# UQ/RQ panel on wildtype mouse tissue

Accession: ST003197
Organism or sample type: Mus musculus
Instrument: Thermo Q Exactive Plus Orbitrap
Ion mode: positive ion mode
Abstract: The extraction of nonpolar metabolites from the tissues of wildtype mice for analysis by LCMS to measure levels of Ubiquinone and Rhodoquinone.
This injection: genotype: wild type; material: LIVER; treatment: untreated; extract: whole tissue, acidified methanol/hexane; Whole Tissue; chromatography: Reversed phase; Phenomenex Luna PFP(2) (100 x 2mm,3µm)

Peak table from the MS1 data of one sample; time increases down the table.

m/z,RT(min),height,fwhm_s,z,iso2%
837.031,9.77,3.4e4,1,-,-
901.963,9.77,3.0e4,1,-,-
703.571,9.77,4.2e4,4,1,-
603.300,9.77,2.0e4,1,2,-
915.455,9.78,4.8e4,4,-,-
859.966,9.78,3.9e4,2,-,-
831.982,9.78,3.3e4,1,-,-
726.513,9.78,3.2e4,2,-,-
663.342,9.78,2.0e4,3,-,-
870.955,9.78,2.0e4,1,-,-
724.523,9.78,1.9e4,2,-,-
890.469,9.78,5.7e4,2,-,-
869.468,9.78,4.1e4,1,-,-
707.537,9.78,3.2e4,5,-,-
729.549,9.78,1.8e4,1,-,-
719.538,9.79,3.0e4,5,-,-
826.020,9.79,5.0e4,3,-,-
939.468,9.79,4.3e4,3,-,-
778.570,9.79,5.1e4,4,-,-
862.456,9.79,5.0e4,2,-,-
989.394,9.79,4.6e4,1,-,-
702.521,9.79,3.6e4,6,-,-
770.432,9.79,1.9e4,4,-,-
731.548,9.79,1.7e4,1,-,-
965.385,9.79,5.9e4,1,-,-
838.434,9.79,5.2e4,7,-,-
797.586,9.79,5.0e4,2,-,-
785.008,9.79,4.7e4,2,-,-
847.956,9.79,4.6e4,1,-,-
937.449,9.79,3.4e4,8,-,-
774.595,9.79,3.1e4,5,-,-
924.493,9.79,5.2e4,12,-,-
763.611,9.79,3.2e4,2,-,-
765.065,9.79,2.7e4,1,-,-
837.943,9.80,4.1e4,3,-,-
969.400,9.80,4.1e4,4,-,-
819.451,9.80,3.7e4,1,-,-
932.436,9.80,5.7e4,12,-,-
940.460,9.80,4.7e4,2,-,-
986.451,9.80,4.5e4,2,-,-
935.447,9.80,3.9e4,6,-,-
960.443,9.80,3.8e4,1,-,-
911.453,9.80,3.4e4,1,-,-
884.473,9.80,5.1e4,1,-,-
839.958,9.80,1.8e4,1,-,-
883.444,9.80,5.3e4,4,-,-
853.432,9.80,5.4e4,6,-,-
993.426,9.80,3.6e4,2,-,-
760.468,9.80,3.4e4,1,-,-
949.313,9.80,3.3e4,4,-,-
753.532,9.81,5.7e4,2,-,-
964.457,9.81,4.6e4,1,-,-
908.461,9.81,4.3e4,3,-,-
841.449,9.81,2.2e4,2,-,-
870.447,9.81,4.6e4,7,-,-
652.532,9.81,3.6e4,6,-,-
845.453,9.81,3.1e4,1,-,-
927.480,9.81,2.7e4,1,-,-
797.597,9.81,5.2e4,3,-,-
909.545,9.81,3.6e4,2,-,-
947.507,9.81,2.7e4,2,-,-
863.437,9.81,5.3e4,1,-,-
884.430,9.81,4.9e4,1,-,-
831.575,9.81,4.8e4,1,-,-
947.320,9.81,3.2e4,4,-,-
751.522,9.81,2.1e4,1,-,-
948.316,9.82,4.1e4,4,-,-
782.809,9.82,3.4e4,2,-,-
982.302,9.82,3.3e4,1,1,-
816.545,9.82,3.1e4,4,-,-
851.960,9.82,2.4e4,2,-,-
815.688,9.82,2.4e4,1,-,-
795.016,9.82,2.1e4,1,-,-
756.424,9.82,2.3e4,3,-,-
765.750,9.82,4.8e4,5,-,-
940.474,9.83,3.9e4,6,-,-
815.019,9.83,3.8e4,3,-,-
895.496,9.83,2.1e4,2,-,-
867.457,9.83,2.7e4,2,-,-
824.034,9.83,2.3e4,2,-,-
765.064,9.83,2.1e4,7,-,-
850.960,9.83,2.0e4,1,-,-
862.427,9.83,1.8e4,1,-,-
911.439,9.83,2.7e4,1,-,-
936.445,9.83,2.3e4,1,-,-
823.036,9.83,2.0e4,1,-,-
729.553,9.83,2.0e4,1,-,-
922.482,9.84,4.4e4,9,-,-
982.282,9.84,4.3e4,3,-,-
980.299,9.84,3.2e4,4,-,-
926.492,9.84,2.7e4,3,-,-
984.297,9.84,2.7e4,3,-,-
827.514,9.84,2.7e4,1,-,-
905.442,9.84,2.4e4,3,-,-
833.461,9.84,2.3e4,1,-,-
769.921,9.84,3.0e4,2,-,-
655.564,9.84,2.2e4,9,-,-
836.936,9.84,2.0e4,3,-,-
946.299,9.84,4.4e4,4,-,-
944.300,9.84,3.6e4,3,-,-
790.017,9.84,2.8e4,5,-,-
998.335,9.84,2.2e4,2,-,-
904.588,9.84,4.3e4,3,-,-
944.316,9.84,3.7e4,2,-,-
823.448,9.84,3.5e4,7,-,-
871.472,9.84,2.8e4,1,-,-
704.574,9.84,2.7e4,9,-,-
981.308,9.84,2.2e4,1,-,-
915.465,9.84,4.6e4,5,-,-
775.392,9.84,4.5e4,7,1,-
795.568,9.84,3.6e4,4,-,-
938.444,9.84,3.3e4,9,-,-
652.536,9.84,2.8e4,5,1,-
939.479,9.85,4.5e4,9,-,-
902.473,9.85,3.2e4,3,-,-
943.481,9.85,2.9e4,1,-,-
909.566,9.85,2.0e4,2,-,-
802.019,9.85,5.1e4,8,-,-
860.551,9.85,4.9e4,3,-,-
910.438,9.85,3.5e4,4,-,-
605.548,9.85,3.3e4,19,-,-
948.326,9.85,2.4e4,3,-,-
864.958,9.85,2.4e4,2,-,-
784.996,9.85,2.2e4,2,-,-
851.462,9.85,5.3e4,9,-,-
768.914,9.85,3.2e4,7,-,-
927.482,9.85,2.5e4,3,-,-
912.449,9.85,2.2e4,2,-,-
863.963,9.85,1.8e4,1,-,-
812.023,9.85,1.8e4,1,-,-
854.947,9.85,1.7e4,1,-,-
986.457,9.85,3.5e4,2,-,-
760.472,9.85,2.6e4,4,-,-
838.567,9.86,5.6e4,11,-,-
883.424,9.86,5.2e4,2,-,-
803.484,9.86,4.8e4,6,-,-
797.011,9.86,2.6e4,5,-,-
855.929,9.86,2.3e4,1,-,-
839.438,9.86,2.1e4,1,-,-
914.449,9.86,5.7e4,12,-,-
814.698,9.86,4.4e4,2,-,-
832.454,9.86,4.0e4,9,-,-
968.425,9.86,3.3e4,1,-,-
769.420,9.86,2.6e4,8,1,-
844.468,9.86,2.5e4,1,-,-
847.965,9.86,1.9e4,4,-,-
764.897,9.86,4.6e4,3,-,-
782.808,9.86,3.4e4,3,-,-
825.507,9.86,3.3e4,4,-,-
911.438,9.86,3.2e4,1,-,-
867.475,9.86,2.7e4,1,-,-
866.448,9.86,4.6e4,5,-,-
943.502,9.86,4.6e4,3,-,-
878.416,9.86,3.5e4,2,-,-
981.295,9.86,2.0e4,1,-,-
885.547,9.87,5.3e4,7,-,-
906.485,9.87,3.1e4,1,-,-
905.594,9.87,2.7e4,4,-,-
845.464,9.87,2.5e4,1,-,-
755.909,9.87,2.2e4,10,2,-
812.034,9.87,1.9e4,1,-,-
860.978,9.87,1.9e4,2,-,-
865.969,9.87,2.1e4,2,-,-
942.485,9.87,5.5e4,10,-,-
816.553,9.87,2.8e4,4,-,-
982.299,9.87,2.3e4,3,-,-
863.956,9.87,2.2e4,2,-,-
890.446,9.87,4.9e4,9,-,-
861.548,9.87,2.5e4,3,-,-
841.454,9.87,2.5e4,3,1,-
777.528,9.87,1.9e4,1,-,-
959.452,9.87,2.4e4,3,-,-
850.969,9.87,2.1e4,3,-,-
894.480,9.87,2.1e4,1,-,-
908.457,9.88,4.8e4,4,-,-
877.420,9.88,3.6e4,2,-,-
837.946,9.88,2.3e4,3,-,-
799.522,9.88,1.8e4,1,-,-
939.490,9.88,3.9e4,1,-,-
943.479,9.88,3.1e4,1,-,-
793.997,9.88,2.6e4,2,-,-
838.964,9.88,2.3e4,1,-,-
925.503,9.88,4.0e4,2,-,-
969.379,9.88,3.8e4,2,-,-
833.456,9.88,2.7e4,7,-,-
858.594,9.88,2.7e4,4,-,-
781.005,9.88,2.5e4,9,-,-
845.476,9.88,2.4e4,1,-,-
860.570,9.88,5.7e4,6,-,-
847.446,9.88,3.7e4,1,-,-
886.536,9.88,3.2e4,3,-,-
817.534,9.88,2.4e4,1,-,-
869.470,9.88,2.1e4,2,-,-
707.540,9.88,1.9e4,8,-,-
971.419,9.89,2.3e4,5,-,-
811.019,9.89,1.7e4,3,-,-
871.473,9.89,2.5e4,1,-,-
827.520,9.89,2.1e4,2,-,-
909.433,9.89,5.4e4,10,-,-
962.437,9.89,4.9e4,11,-,-
935.445,9.89,4.0e4,2,-,-
987.452,9.89,2.6e4,3,-,-
765.149,9.89,2.5e4,1,-,-
822.031,9.89,2.4e4,6,-,-
964.470,9.89,5.1e4,11,-,-
993.398,9.89,4.5e4,1,-,-
969.389,9.89,4.3e4,1,-,-
885.439,9.89,2.8e4,4,-,-
947.317,9.89,1.8e4,2,-,-
960.439,9.90,4.0e4,6,-,-
863.453,9.90,2.8e4,5,-,-
868.479,9.90,2.0e4,5,-,-
823.035,9.90,2.5e4,7,-,-
926.506,9.90,2.0e4,7,-,-
986.451,9.90,4.4e4,6,-,-
936.448,9.90,3.2e4,7,-,-
927.493,9.90,2.5e4,1,-,-
993.411,9.91,4.2e4,6,-,-
779.483,9.91,3.5e4,3,-,-
815.025,9.91,2.8e4,3,-,-
803.022,9.91,2.7e4,5,-,-
961.434,9.91,2.6e4,7,-,-
775.396,9.91,2.4e4,5,-,-
769.920,9.91,1.8e4,3,-,-
858.435,9.91,5.7e4,1,-,-
905.610,9.91,3.0e4,1,-,-
844.477,9.91,2.9e4,2,-,-
824.033,9.91,1.8e4,2,-,-
795.573,9.91,3.3e4,2,-,-
963.441,9.91,2.8e4,9,-,-
835.031,9.91,1.8e4,2,-,-
908.438,9.91,3.9e4,1,-,-
943.481,9.91,2.7e4,1,-,-
824.459,9.91,2.5e4,7,-,-
906.477,9.92,5.2e4,5,-,-
937.459,9.92,2.5e4,2,-,-
777.529,9.92,1.9e4,5,-,-
909.552,9.92,3.3e4,5,1,-
840.448,9.92,2.9e4,7,-,-
839.439,9.92,2.0e4,1,-,-
940.466,9.92,3.6e4,3,-,-
862.457,9.92,2.9e4,2,-,-
891.473,9.92,2.6e4,6,-,-
871.478,9.92,2.1e4,2,-,-
960.436,9.92,3.4e4,4,-,-
794.011,9.92,2.4e4,6,-,-
817.544,9.92,2.1e4,1,-,-
927.483,9.92,2.1e4,4,-,-
957.448,9.92,1.9e4,3,-,-
902.582,9.92,1.9e4,2,-,-
959.456,9.92,1.8e4,2,-,-
630.552,9.92,3.9e4,14,-,-
826.525,9.92,2.7e4,2,1,-
853.440,9.92,2.2e4,3,-,-
831.428,9.93,4.1e4,4,-,-
778.559,9.93,4.0e4,7,-,-
825.506,9.93,3.1e4,1,-,-
741.954,9.93,3.0e4,7,-,-
877.563,9.93,2.8e4,3,-,-
861.438,9.93,2.4e4,1,-,-
878.424,9.93,2.4e4,1,-,-
806.979,9.93,2.0e4,2,-,-
969.383,9.93,4.6e4,2,-,-
886.547,9.93,3.3e4,5,-,-
905.592,9.93,3.0e4,2,-,-
995.429,9.93,2.1e4,6,-,-
971.426,9.93,2.0e4,3,-,-
845.467,9.93,1.8e4,3,-,-
765.750,9.93,3.8e4,2,-,-
905.446,9.93,2.3e4,2,-,-
853.456,9.93,2.0e4,1,-,-
798.599,9.93,1.9e4,1,-,-
858.434,9.93,5.5e4,2,-,-
881.498,9.93,4.3e4,2,-,-
925.497,9.93,3.7e4,5,-,-
782.809,9.93,3.0e4,2,-,-
970.409,9.93,2.0e4,1,-,-
968.455,9.94,2.9e4,3,-,-
852.431,9.94,2.8e4,2,-,-
969.414,9.94,3.4e4,1,-,-
815.690,9.94,2.4e4,12,-,-
910.430,9.94,2.4e4,1,-,-
904.605,9.94,5.5e4,6,-,-
934.440,9.94,3.2e4,2,-,-
889.593,9.95,4.9e4,10,-,-
822.423,9.95,4.6e4,1,-,-
765.817,9.95,4.3e4,2,-,-
846.447,9.95,3.8e4,1,-,-
779.467,9.95,3.6e4,1,-,-
943.477,9.95,2.9e4,1,-,-
790.019,9.95,2.0e4,1,-,-
819.431,9.95,4.4e4,3,-,-
753.528,9.95,3.5e4,8,-,-
702.518,9.95,1.9e4,2,-,-
822.445,9.95,3.7e4,3,-,-
966.479,9.95,4.8e4,2,-,-
797.594,9.95,4.8e4,11,-,-
938.432,9.95,2.5e4,1,-,-
728.945,9.95,2.1e4,4,1,-
702.524,9.95,1.9e4,4,-,-
989.472,9.96,5.6e4,2,-,-
901.465,9.96,3.4e4,1,-,-
884.510,9.96,3.3e4,1,-,-
902.570,9.96,2.9e4,2,-,-
825.499,9.96,2.8e4,2,-,-
826.542,9.96,2.8e4,1,-,-
815.026,9.96,2.7e4,4,-,-
851.478,9.96,2.4e4,2,-,-
803.475,9.96,3.8e4,3,-,-
704.582,9.96,3.4e4,3,1,-
914.460,9.96,2.9e4,2,-,-
876.551,9.96,4.8e4,8,-,-
906.464,9.96,3.8e4,2,-,-
858.595,9.96,2.6e4,5,-,-
740.248,9.96,2.4e4,1,-,-
773.588,9.96,2.1e4,4,-,-
892.488,9.96,1.8e4,1,-,-
905.609,9.97,4.0e4,4,-,-
765.817,9.97,3.9e4,3,-,-
782.808,9.97,2.8e4,1,-,-
846.465,9.97,2.4e4,3,-,-
817.538,9.97,2.0e4,3,-,-
798.584,9.97,1.9e4,3,-,-
900.460,9.97,3.2e4,1,-,-
822.032,9.97,2.0e4,2,-,-
860.552,9.97,5.2e4,4,-,-
814.685,9.97,5.1e4,5,-,-
884.532,9.97,3.7e4,3,-,-
943.480,9.97,2.3e4,2,-,-
935.462,9.98,2.1e4,1,-,-
877.558,9.98,2.9e4,1,-,-
804.990,9.98,2.9e4,1,-,-
844.517,9.98,3.4e4,1,-,-
795.570,9.99,3.5e4,4,-,-
826.531,9.99,2.8e4,4,-,-
791.987,9.99,3.3e4,2,-,-
820.443,9.99,3.6e4,1,-,-
821.572,9.99,2.8e4,1,-,-
740.742,9.99,2.1e4,3,-,-
925.512,9.99,2.0e4,1,-,-
906.472,9.99,4.1e4,4,-,-
913.466,10.00,2.5e4,2,-,-
912.549,10.00,2.2e4,1,-,-
889.570,10.00,4.4e4,6,-,-
877.570,10.00,2.3e4,1,-,-
821.435,10.00,2.0e4,1,-,-
858.498,10.00,2.9e4,1,-,-
801.512,10.00,2.2e4,2,-,-
805.058,10.00,3.7e4,1,1,-
914.521,10.00,3.2e4,1,-,-
991.536,10.00,2.4e4,3,-,-
918.547,10.01,5.3e4,4,-,-
886.535,10.01,4.4e4,4,-,-
817.053,10.01,3.4e4,4,2,-
794.053,10.01,1.8e4,3,-,-
818.581,10.01,4.7e4,4,1,-
990.549,10.01,3.9e4,1,-,-
803.535,10.01,3.7e4,1,-,-
776.538,10.01,2.0e4,3,-,-
891.507,10.01,3.0e4,1,-,-
880.494,10.01,2.6e4,1,-,-
943.525,10.01,2.2e4,3,-,-
853.478,10.01,2.0e4,2,-,-
857.560,10.01,3.7e4,4,-,-
912.579,10.01,3.1e4,1,-,-
867.453,10.01,3.0e4,3,-,-
830.062,10.01,2.2e4,4,-,-
876.574,10.02,4.0e4,1,-,-
971.476,10.02,2.3e4,1,-,-
736.485,10.02,2.0e4,3,1,-
923.554,10.02,2.6e4,1,-,-
934.433,10.02,2.3e4,1,-,-
970.485,10.02,2.1e4,2,-,-
725.550,10.02,1.9e4,3,-,-
879.503,10.02,1.9e4,2,-,-
858.510,10.02,5.8e4,1,-,-
868.452,10.02,2.9e4,2,-,-
878.472,10.02,2.7e4,1,-,-
851.566,10.02,2.6e4,1,-,-
933.533,10.02,2.6e4,2,-,-
921.475,10.02,2.3e4,2,-,-
946.471,10.02,2.3e4,2,-,-
825.473,10.02,1.7e4,1,-,-
903.484,10.02,5.8e4,2,-,-
920.455,10.02,4.6e4,2,-,-
922.572,10.02,4.0e4,2,-,-
868.431,10.02,3.1e4,2,-,-
842.444,10.02,2.0e4,1,-,-
852.461,10.03,5.6e4,2,1,-
850.561,10.03,5.4e4,1,-,-
852.452,10.03,4.5e4,1,1,-
930.502,10.03,3.1e4,3,-,-
988.445,10.03,2.2e4,1,-,-
968.550,10.03,1.9e4,4,-,-
931.534,10.03,5.3e4,4,1,-
850.568,10.03,4.5e4,2,-,-
886.436,10.03,3.9e4,9,-,-
880.483,10.03,3.3e4,2,-,-
900.578,10.03,3.2e4,2,-,-
807.065,10.03,2.6e4,4,-,-
